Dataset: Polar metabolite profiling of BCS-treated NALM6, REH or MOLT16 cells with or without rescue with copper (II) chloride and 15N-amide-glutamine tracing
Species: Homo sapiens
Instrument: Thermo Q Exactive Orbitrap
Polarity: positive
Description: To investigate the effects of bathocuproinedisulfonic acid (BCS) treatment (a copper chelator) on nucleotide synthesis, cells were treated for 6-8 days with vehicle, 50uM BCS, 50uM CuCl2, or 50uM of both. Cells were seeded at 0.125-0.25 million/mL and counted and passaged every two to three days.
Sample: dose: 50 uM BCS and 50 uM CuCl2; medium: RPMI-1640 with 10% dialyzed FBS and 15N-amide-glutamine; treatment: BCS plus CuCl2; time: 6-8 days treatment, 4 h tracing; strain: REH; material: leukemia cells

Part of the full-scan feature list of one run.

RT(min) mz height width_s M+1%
7.87 277.091 1.0e5 18 -
7.87 118.050 9.7e4 12 -
7.89 289.054 4.3e5 28 -
7.89 400.096 3.3e5 12 -
7.89 318.128 1.5e5 13 -
7.89 135.077 1.3e5 26 -
7.89 352.122 1.2e5 12 -
7.92 319.112 3.3e5 26 -
7.92 426.124 3.3e5 21 -
7.92 164.067 1.6e5 58 -
7.92 568.085 1.5e5 25 -
7.92 786.595 1.3e5 23 -
7.92 158.165 1.2e5 13 -
7.92 310.123 1.1e5 15 -
7.92 138.092 1.0e5 19 -
7.92 128.107 9.7e4 12 -
7.92 431.074 9.4e4 15 -
7.92 214.180 8.6e4 12 -
7.94 246.000 4.3e5 35 -
7.94 379.086 1.7e5 15 -
7.94 413.063 1.6e5 31 -
7.94 409.116 1.6e5 35 -
7.94 256.263 1.4e5 53 -
7.94 223.101 1.3e5 23 -
7.94 205.191 1.1e5 23 -
7.94 323.107 1.1e5 18 -
7.97 359.107 9.0e5 21 17
7.97 212.056 2.9e5 54 -
7.97 209.049 2.1e5 39 -
7.97 319.093 1.7e5 21 -
7.97 146.081 1.6e5 25 -
7.97 761.581 1.4e5 41 -
7.97 663.068 1.3e5 9 -
7.97 397.144 1.1e5 13 -
7.97 365.117 1.1e5 26 -
7.97 421.108 1.1e5 9 -
7.97 294.116 8.8e4 6 -
7.99 168.077 9.1e5 18 -
7.99 144.066 5.1e5 64 -
7.99 253.103 4.9e5 41 -
